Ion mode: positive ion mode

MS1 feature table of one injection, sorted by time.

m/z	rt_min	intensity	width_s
144.991	15.02	1.3e1	5
114.963	15.02	8.0e0	8
715.238	15.03	1.3e1	6
244.904	15.03	1.1e1	13
392.309	15.03	7.1e0	12
354.293	15.03	4.1e0	8
313.927	15.05	1.0e1	6
100.151	15.05	7.1e0	3
341.900	15.05	6.1e0	7
102.013	15.07	5.7e0	6
678.289	15.08	5.1e0	9
101.973	15.10	2.6e1	32
224.006	15.10	2.2e1	17
284.925	15.10	1.5e1	15
112.976	15.10	6.1e0	4
135.980	15.13	1.7e1	29
180.975	15.13	5.1e0	4
637.647	15.13	3.0e0	6
139.995	15.15	2.4e1	20
183.974	15.15	1.6e1	17
619.473	15.15	6.1e0	5
614.513	15.17	2.4e1	17
103.964	15.17	9.1e0	7
672.598	15.17	3.0e0	6
366.344	15.18	9.6e0	5
357.278	15.18	5.9e0	16
1024.244	15.18	3.0e0	6
186.992	15.20	2.1e1	9
108.916	15.20	9.1e0	6
241.904	15.22	2.0e1	12
336.344	15.22	1.2e1	8
102.513	15.22	1.0e1	48
124.975	15.22	9.1e0	8
428.397	15.22	7.1e0	12
184.940	15.22	6.9e0	4
215.900	15.22	6.1e0	9
105.964	15.22	5.1e0	13
108.521	15.24	1.6e1	12
571.506	15.24	9.6e0	4
482.860	15.24	9.1e0	11
112.091	15.24	5.1e0	9
100.966	15.25	1.9e1	22
153.136	15.25	1.1e1	9
119.965	15.25	1.0e1	15
616.499	15.25	6.1e0	7
304.916	15.25	4.0e0	12
147.948	15.27	2.5e1	10
526.461	15.27	2.4e1	18
702.578	15.27	1.9e1	33
158.972	15.27	8.1e0	16
769.561	15.27	4.1e0	9
302.913	15.29	1.4e1	15
496.446	15.29	8.1e0	7
102.097	15.30	2.2e1	39
149.034	15.30	1.3e1	7
108.913	15.30	1.1e1	14
201.983	15.30	5.1e0	11
394.379	15.30	4.1e0	6
141.969	15.32	2.5e1	22
440.385	15.32	1.2e1	9
136.031	15.32	8.1e0	19
187.140	15.32	5.1e0	16
108.523	15.34	9.1e0	17
184.934	15.34	4.1e0	15
715.234	15.35	2.4e1	26
614.524	15.35	2.4e1	12
170.107	15.35	2.1e1	10
106.915	15.35	1.3e1	11
540.480	15.35	7.0e0	14
538.192	15.37	2.1e1	6
100.424	15.37	6.4e0	9
791.280	15.37	6.1e0	9
427.406	15.39	1.9e1	6
746.606	15.39	1.2e1	12
103.967	15.39	1.1e1	27
101.636	15.39	4.1e0	8
315.836	15.39	4.1e0	13
172.992	15.41	1.0e1	4
223.082	15.41	9.8e0	9
451.374	15.41	4.1e0	6
612.212	15.42	7.1e0	13
340.375	15.42	3.0e0	8
536.197	15.44	1.9e1	11
281.064	15.44	8.1e0	8
112.525	15.44	6.1e0	18
328.297	15.44	5.3e0	10
184.997	15.46	2.6e1	22
224.004	15.46	2.3e1	15
171.159	15.46	1.4e1	18
428.399	15.46	7.1e0	5
228.206	15.47	9.1e0	10
391.312	15.49	2.3e1	15
108.523	15.49	9.1e0	17
112.971	15.51	4.1e0	6
113.021	15.53	1.1e1	5
672.593	15.53	6.4e0	8
449.385	15.53	5.1e0	7
223.999	15.54	1.5e1	10
159.163	15.54	1.4e1	5
352.341	15.54	6.1e0	10
